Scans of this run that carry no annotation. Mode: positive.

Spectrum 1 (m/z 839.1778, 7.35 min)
184.0727	100
355.0692	44
356.0681	30
357.0677	35
358.0671	32
372.1037	20
373.0993	44
374.0997	32
431.0807	22
432.0853	23

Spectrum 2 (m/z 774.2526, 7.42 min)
184.0733	72
223.0639	7
341.0198	6
355.0738	33
371.1049	38
429.0861	9
429.1063	6
445.1217	23
503.1038	6
774.2497	100

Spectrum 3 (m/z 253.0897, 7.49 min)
59.0637	42
88.9368	3
114.9523	4
116.9682	80
134.9787	6
152.9886	4
195.0354	100
253.0897	12

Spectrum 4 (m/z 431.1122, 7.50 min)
116.9679	25
134.9790	4
152.9875	3
195.0352	70
237.0816	100
431.1112	13

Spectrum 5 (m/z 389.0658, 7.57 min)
116.9679	32
134.9785	5
152.9883	3
195.0358	100
371.0542	17
389.0649	4

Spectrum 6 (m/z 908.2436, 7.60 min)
281.0522	8
297.0833	6
341.0188	9
355.0707	22
371.1019	26
429.0901	14
445.1217	18
638.5841	10
762.5892	4
908.2432	100

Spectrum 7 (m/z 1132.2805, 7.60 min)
355.0691	13
371.0993	8
429.0902	10
445.1208	5
489.0657	6
503.1084	4
563.0724	4
579.1074	5
1097.2435	12
1132.2766	100

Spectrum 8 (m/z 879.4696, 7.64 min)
217.0174	11
685.4384	100
879.4669	87

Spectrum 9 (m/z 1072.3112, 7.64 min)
281.0513	26
341.0185	23
355.0706	61
371.1015	69
429.0889	54
445.1205	62
503.1082	35
519.1396	16
1037.2740	57
1072.3105	100

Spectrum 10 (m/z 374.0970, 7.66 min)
73.0499	12
74.0511	11
266.9929	28
268.0096	24
269.0111	14
269.9984	88
284.0518	10
356.0746	66
358.0674	100
358.0901	39

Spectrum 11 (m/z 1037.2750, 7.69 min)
221.0842	16
281.0531	29
341.0169	13
355.0700	60
415.0414	8
429.0890	41
503.1070	25
577.1313	17
1021.2484	15
1037.2728	100

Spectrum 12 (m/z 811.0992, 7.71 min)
184.0743	56
185.0779	8
616.1852	49
617.1827	87
617.2222	6
626.5779	14
627.5903	62
750.5861	18
751.5878	100
792.6086	5

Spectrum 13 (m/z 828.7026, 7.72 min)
184.0733	100
198.0932	6
264.2763	6
612.6371	11
648.6322	27
666.6420	61
769.4907	6
769.5182	42
825.9744	7
826.0312	13

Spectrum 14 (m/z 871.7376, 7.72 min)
184.0717	20
652.5966	36
776.5939	35
812.5690	2
813.5986	4
813.6865	100
835.6676	18

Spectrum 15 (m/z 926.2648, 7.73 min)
355.0723	16
356.0778	7
371.0977	24
372.0977	12
373.0993	15
429.0881	11
431.0865	13
447.1252	12
891.2356	12
926.2775	100

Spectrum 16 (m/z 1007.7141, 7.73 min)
184.0728	13
813.6168	5
813.6868	100
1007.7167	26

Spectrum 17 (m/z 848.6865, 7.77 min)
184.0733	23
789.5724	7
790.6345	100

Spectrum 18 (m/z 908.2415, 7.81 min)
266.9996	4
281.0516	11
297.0828	4
341.0180	12
355.0710	33
371.1023	39
429.0896	18
445.1214	28
519.1403	6
908.2429	100

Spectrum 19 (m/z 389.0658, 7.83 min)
116.9682	34
134.9781	5
152.9885	2
195.0359	100
371.0549	17
389.0656	6

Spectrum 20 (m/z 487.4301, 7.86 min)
165.0902	61
179.0704	12
189.0908	12
203.1063	49
217.1208	10
232.9794	16
263.1636	23
427.0155	58
427.3560	100
445.3700	26

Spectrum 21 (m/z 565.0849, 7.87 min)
116.9675	2
195.0358	26
268.9498	2
310.9978	7
329.0066	13
353.0454	2
371.0546	100
565.0803	7

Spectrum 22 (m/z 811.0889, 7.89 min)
184.0738	15
264.2691	14
558.1691	7
600.6126	5
612.5999	5
616.1830	22
617.1829	100
630.6183	27
751.5917	8
792.6761	52

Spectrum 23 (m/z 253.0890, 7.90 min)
59.0639	44
88.9373	3
114.9539	2
116.9681	71
134.9786	6
195.0365	100
253.0892	7

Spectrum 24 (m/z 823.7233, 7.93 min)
640.6017	51
764.5950	100
821.0553	5

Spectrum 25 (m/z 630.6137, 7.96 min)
250.2690	3
252.2692	4
262.2534	16
264.2681	25
264.2916	7
282.2760	10
612.6061	12
617.5089	41
617.5301	6
630.6219	100

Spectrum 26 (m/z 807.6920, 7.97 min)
184.0740	3
387.2925	5
388.2924	7
420.3239	5
421.3270	5
600.6155	2
624.6284	8
666.5939	3
748.6224	20
807.6954	100

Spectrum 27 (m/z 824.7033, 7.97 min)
184.0731	3
640.6022	7
641.6056	48
764.5986	9
765.5999	100
822.0533	3

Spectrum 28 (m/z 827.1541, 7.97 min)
184.0716	7
630.6210	4
640.6005	7
641.6035	80
765.5970	67
765.6387	8
767.5965	6
797.6306	13
824.6695	27
827.1626	100

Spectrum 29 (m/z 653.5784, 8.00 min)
59.0651	65
121.1039	26
221.0883	18
355.2911	45
430.0888	12
635.6185	30
636.5062	15
653.5868	100

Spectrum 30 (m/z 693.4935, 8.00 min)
295.1955	22
321.2116	82
339.2209	12
339.2969	3
355.2605	2
377.2369	24
577.4585	6
633.4755	100
691.3656	4

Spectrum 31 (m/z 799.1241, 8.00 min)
217.0178	60
221.0863	3
355.0712	8
393.0347	2
411.0471	100
429.0807	4
503.1319	6
587.0493	6
605.0751	38
781.0911	7

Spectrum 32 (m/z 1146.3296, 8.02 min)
281.0521	19
341.0192	18
355.0712	44
371.1026	49
429.0900	46
445.1213	47
503.1088	28
519.1404	16
1111.2935	59
1146.3308	100

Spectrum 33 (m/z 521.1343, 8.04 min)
147.0644	17
207.0334	20
223.0676	35
281.0497	90
282.0493	21
283.0486	61
328.9638	21
417.0356	34
505.1055	49
521.1372	100

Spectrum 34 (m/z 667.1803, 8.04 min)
207.0330	10
221.0869	11
267.0008	18
281.0527	32
341.0162	62
355.0715	37
355.1028	9
359.0334	9
429.0920	100
667.1745	50

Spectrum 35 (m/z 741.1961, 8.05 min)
147.0654	25
221.0856	35
281.0499	96
326.9552	15
341.0194	37
355.0695	21
355.0822	23
415.0393	28
429.0999	51
503.1035	100

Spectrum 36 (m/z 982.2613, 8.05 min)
267.0009	3
281.0501	5
299.0617	2
341.0197	4
355.0719	16
371.0984	16
429.0899	8
445.1176	13
503.1046	6
982.2623	100

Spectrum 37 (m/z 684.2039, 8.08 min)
207.0325	3
221.0843	6
266.9995	2
281.0511	4
341.0185	21
355.0702	13
359.0241	2
400.9865	3
429.0885	31
684.2037	100

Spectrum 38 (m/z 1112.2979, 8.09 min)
221.0856	5
281.0486	7
341.0181	6
355.0693	18
356.0723	10
429.0913	19
430.0922	12
503.1039	8
504.1091	9
1112.2937	100

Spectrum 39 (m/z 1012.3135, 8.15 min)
237.0856	3
281.0531	6
355.0738	10
371.1017	12
429.0894	15
445.1223	7
503.1157	6
817.7022	5
963.2431	5
1012.3069	100

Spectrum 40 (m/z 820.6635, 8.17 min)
124.9990	11
166.0645	4
184.0735	100
184.8548	3
185.0764	7
186.0745	5
614.6688	4
762.6031	8
797.6956	15
815.7034	45

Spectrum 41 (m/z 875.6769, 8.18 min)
184.0725	14
556.3443	5
654.6165	77
778.6118	100
816.1201	10
817.7049	55
817.7338	6
837.6838	77
845.6661	17
875.6791	49

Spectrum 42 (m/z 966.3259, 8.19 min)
267.0015	6
341.0172	11
355.0658	20
371.0974	22
429.0870	19
445.1215	16
889.2388	17
889.2740	5
913.6453	7
966.3204	100

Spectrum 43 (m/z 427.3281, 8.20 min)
162.9462	15
162.9638	6
185.1145	7
222.0202	5
240.0334	5
263.0212	3
264.2668	6
406.3347	5
418.3226	46
427.3257	100

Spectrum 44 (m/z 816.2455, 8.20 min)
86.0984	2
124.9999	5
184.0731	100
797.6896	4
813.1072	3

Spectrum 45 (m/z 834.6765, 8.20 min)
184.0728	3
392.3955	1
518.8671	1
614.6238	5
632.6346	7
794.5701	1
805.1391	6
805.1816	1
832.0166	1
834.6765	100

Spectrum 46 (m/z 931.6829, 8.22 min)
632.6378	3
805.1505	12
834.6755	100
837.6788	7
931.6893	49

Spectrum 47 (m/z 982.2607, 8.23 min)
266.9991	4
281.0511	7
341.0180	7
355.0701	25
371.1019	30
429.0889	13
445.1206	20
503.1077	3
519.1393	5
982.2595	100

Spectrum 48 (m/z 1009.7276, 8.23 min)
184.0733	13
815.7018	100
1009.7340	25

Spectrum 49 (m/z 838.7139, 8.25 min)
654.6176	8
655.6204	48
778.6107	10
779.6143	100
836.0264	4

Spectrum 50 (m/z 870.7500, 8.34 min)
59.0634	3
184.0730	13
264.2703	2
614.6239	2
632.6371	6
685.6146	1
794.6870	13
811.5992	1
812.7017	3
870.7482	100

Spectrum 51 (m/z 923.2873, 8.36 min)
341.0107	10
355.0702	13
371.1027	19
372.0992	12
429.0873	15
445.1208	10
446.1203	10
838.6818	9
863.1323	12
923.2951	100

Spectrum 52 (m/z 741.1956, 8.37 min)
147.0663	13
207.0328	8
221.0820	8
281.0519	80
341.0173	33
355.0691	30
415.0386	27
429.0886	57
503.1071	100
741.1909	41

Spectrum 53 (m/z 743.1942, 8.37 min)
281.0497	57
343.0215	30
355.0710	82
371.0997	64
417.0253	25
431.0890	45
503.1037	42
504.1070	36
505.1081	100
743.1968	86

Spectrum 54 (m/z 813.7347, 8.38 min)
184.0732	6
264.2681	15
265.2721	10
615.6281	11
617.6448	2
632.6362	7
633.6389	41
651.6491	6
795.6924	100

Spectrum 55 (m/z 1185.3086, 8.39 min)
221.0847	7
281.0516	11
295.1016	4
341.0167	5
355.0696	23
429.0905	31
503.1078	20
834.6798	42
1169.2798	5
1185.3149	100

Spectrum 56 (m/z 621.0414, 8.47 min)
217.0173	6
232.9865	13
264.2698	50
324.9081	35
366.9497	7
427.0108	79
525.9023	7
561.0068	9
603.0338	100
621.0435	70

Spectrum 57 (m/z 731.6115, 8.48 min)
149.1316	3
184.0718	7
361.2295	4
369.3531	21
524.4249	5
524.4465	13
564.4802	3
592.4614	3
713.6283	9
731.6127	100

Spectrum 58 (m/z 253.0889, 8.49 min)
59.0641	43
88.9386	3
114.9529	4
116.9686	77
134.9785	6
152.9873	3
195.0362	100
253.0910	7

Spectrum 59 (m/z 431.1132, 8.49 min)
116.9677	19
134.9788	5
152.9892	2
195.0351	73
237.0832	100
431.1153	6

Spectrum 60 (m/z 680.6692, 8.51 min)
59.0642	12
381.3029	5
383.3132	28
407.3174	19
495.2666	17
551.3244	14
575.5042	24
604.6204	9
663.4543	32
680.6618	100

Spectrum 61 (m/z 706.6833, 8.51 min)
59.0654	20
133.1032	3
175.1436	2
336.2211	5
369.3477	9
370.3618	23
371.3573	3
629.5394	9
630.6260	13
706.6833	100

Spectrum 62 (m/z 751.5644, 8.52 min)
282.2846	3
359.2175	4
359.2395	1
369.3521	1
370.3537	2
383.2175	8
727.5610	13
727.6255	2
751.5624	100

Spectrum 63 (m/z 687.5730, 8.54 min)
135.1182	2
215.1817	3
259.2451	3
301.2135	4
319.2271	12
369.3522	48
517.4824	4
669.5438	3
669.5685	7
687.5734	100

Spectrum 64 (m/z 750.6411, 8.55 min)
135.1141	1
175.1445	1
247.2417	1
282.2865	1
301.2137	3
319.2209	1
319.2372	1
369.3561	17
750.6450	100

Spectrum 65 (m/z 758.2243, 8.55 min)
147.0653	3
221.0838	6
281.0510	27
326.9655	2
341.0182	12
355.0698	10
415.0364	10
429.0886	16
503.1073	22
758.2222	100

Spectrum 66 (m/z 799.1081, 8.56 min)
59.0636	3
217.0180	52
393.0367	2
411.0468	100
544.9984	4
587.0560	19
605.0739	29
781.0662	4
781.0915	10
799.1053	14

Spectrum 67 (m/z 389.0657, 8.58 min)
116.9684	32
134.9784	5
152.9889	2
195.0361	100
371.0549	17
389.0651	5

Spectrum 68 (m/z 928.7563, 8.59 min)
467.3765	2
507.4088	3
575.5043	18
589.4865	1
599.5027	3
613.4809	3
637.4797	7
875.7271	3
893.7236	11
928.7611	100

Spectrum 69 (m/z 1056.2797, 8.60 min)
281.0516	6
297.0827	2
341.0187	7
355.0710	21
371.1021	31
429.0896	14
445.1213	22
503.1087	3
519.1393	5
1056.2798	100

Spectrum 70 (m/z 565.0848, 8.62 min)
116.9685	3
195.0356	25
268.9492	4
310.9959	6
329.0084	15
353.0458	4
371.0556	100
565.0898	6

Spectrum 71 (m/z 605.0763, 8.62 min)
217.0175	100
411.0458	87
587.0551	4
605.0744	12

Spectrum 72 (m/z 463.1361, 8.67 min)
207.0331	38
223.0652	37
281.0511	100
297.0829	38
341.0188	37
342.0152	71
371.1003	33
430.0901	87
446.1208	89
463.1429	23

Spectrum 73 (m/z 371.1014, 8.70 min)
73.0486	16
116.9686	45
195.0357	94
250.9718	13
266.9982	69
281.0511	15
310.9959	19
329.0069	30
355.0699	100
371.1009	47

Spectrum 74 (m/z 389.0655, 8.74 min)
116.9683	33
134.9786	4
152.9885	2
195.0361	100
371.0543	17
389.0657	5

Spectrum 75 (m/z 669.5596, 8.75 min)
109.1003	1
161.1352	4
175.1473	4
203.1776	2
215.1866	2
245.2296	3
301.2165	8
369.3557	28
651.6508	13
669.5627	100

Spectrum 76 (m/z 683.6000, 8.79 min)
165.0927	5
177.0907	5
203.1074	6
239.2417	4
265.2678	4
300.2893	3
427.3589	38
445.3695	29
665.6688	26
683.6006	100

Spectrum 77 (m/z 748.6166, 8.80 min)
184.0775	6
297.2658	2
335.2256	2
369.3524	12
395.3727	4
418.3391	3
432.3437	3
713.5757	4
713.6161	4
748.6235	100

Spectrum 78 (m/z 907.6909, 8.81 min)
492.3690	24
577.5273	40
578.5191	58
590.4752	49
615.4932	66
615.5303	17
616.4966	82
748.6321	41
872.7130	43
872.7527	100

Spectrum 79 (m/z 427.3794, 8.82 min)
139.1105	52
148.8869	16
165.0901	79
177.0897	35
185.1178	36
233.0047	100
427.3774	72

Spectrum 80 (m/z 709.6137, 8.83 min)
59.0635	5
165.0905	12
177.0905	4
191.1057	5
203.1063	6
427.3572	40
445.3689	32
672.6231	4
672.6533	7
709.6116	100

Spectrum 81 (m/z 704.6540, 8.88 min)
184.0736	4
282.2772	1
369.3541	4
370.3633	4
704.6576	100

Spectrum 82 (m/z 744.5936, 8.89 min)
135.1156	4
184.0767	6
197.0856	13
282.0474	5
369.3505	4
447.3317	5
629.5400	4
709.5836	4
727.5724	25
744.5903	100

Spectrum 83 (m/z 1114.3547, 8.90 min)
221.0831	29
281.0522	29
355.0707	100
356.0746	45
357.0681	27
429.0891	75
430.0894	58
431.0887	54
432.0842	26
1037.2731	29

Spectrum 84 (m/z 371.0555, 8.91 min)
73.0492	21
116.9686	13
195.0355	23
250.9681	13
266.9996	80
281.0511	14
285.0121	6
329.0068	8
355.0709	100
371.0547	22

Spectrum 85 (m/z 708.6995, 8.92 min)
59.0646	16
264.2691	2
409.3313	4
411.3527	2
435.3489	2
519.4377	2
547.4728	2
603.5314	3
632.6365	5
708.6979	100

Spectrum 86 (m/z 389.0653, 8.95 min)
116.9684	32
134.9785	4
152.9892	2
195.0363	100
371.0550	16
389.0647	5

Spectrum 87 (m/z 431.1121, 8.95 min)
116.9681	19
134.9790	2
195.0361	66
237.0836	100
343.0156	3
431.1106	10

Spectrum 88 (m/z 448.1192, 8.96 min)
148.0616	10
150.0653	25
208.0376	42
326.9785	16
342.0132	17
343.0217	33
344.0107	72
383.1867	13
432.0853	81
448.1130	100

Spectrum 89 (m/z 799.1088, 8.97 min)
217.0181	53
393.0421	3
411.0470	100
587.0544	12
605.0751	32
781.0818	7
799.1060	15

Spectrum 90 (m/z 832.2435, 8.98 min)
221.0847	12
266.9997	4
281.0519	22
341.0193	8
355.0711	54
415.0372	9
429.0902	13
503.1091	13
577.1269	7
832.2430	100

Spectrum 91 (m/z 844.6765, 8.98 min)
184.0737	36
195.0371	45
221.0831	31
267.0011	25
281.0506	54
341.0190	42
355.0712	100
415.0352	30
429.0862	20
844.6782	61

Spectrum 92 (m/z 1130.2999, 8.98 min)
266.9991	1
281.0525	3
341.0182	3
355.0708	11
371.1027	16
429.0893	7
445.1208	11
503.1089	2
519.1380	3
1130.2992	100

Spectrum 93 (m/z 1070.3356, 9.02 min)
281.0492	3
297.0811	2
341.0147	3
355.0726	11
371.1010	15
429.0867	8
445.1277	8
503.1014	3
519.1419	4
1070.3315	100

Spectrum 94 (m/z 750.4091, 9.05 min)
397.3805	5
397.4008	3
709.3808	100
725.5653	4
725.6052	5
750.4032	20

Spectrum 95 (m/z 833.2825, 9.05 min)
221.0860	23
222.0840	12
281.0535	35
282.0560	25
342.0188	12
355.0703	100
356.0712	89
429.0906	15
504.1110	21
639.1678	22

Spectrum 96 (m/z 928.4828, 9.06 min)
59.0620	10
195.0318	7
431.0847	8
432.0883	6
870.4295	11
901.4514	8
917.7116	47
917.7363	24
917.7617	6
928.4702	100

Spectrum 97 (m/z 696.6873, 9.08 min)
264.2661	4
292.2965	3
300.2871	4
310.3174	3
369.3591	5
370.3567	3
581.5464	14
660.6693	3
678.6757	38
696.6882	100

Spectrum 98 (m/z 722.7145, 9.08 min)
59.0635	15
425.3637	3
449.3686	5
575.5073	3
646.6378	2
646.6546	4
678.6714	4
687.6342	2
704.6202	2
722.7167	100

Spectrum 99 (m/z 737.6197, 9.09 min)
59.0673	4
178.9957	11
180.0092	5
368.2294	4
432.2790	9
448.2814	5
619.5059	100
702.5727	29
720.5993	8
737.6210	79

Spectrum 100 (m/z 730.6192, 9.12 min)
223.0618	39
281.0508	62
297.0855	25
341.0176	46
355.0703	100
356.0697	27
369.3508	63
371.1017	67
372.1015	24
429.0887	46

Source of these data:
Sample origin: Rattus norvegicus
Material: plasma
Method: QTOF positive mode
Study: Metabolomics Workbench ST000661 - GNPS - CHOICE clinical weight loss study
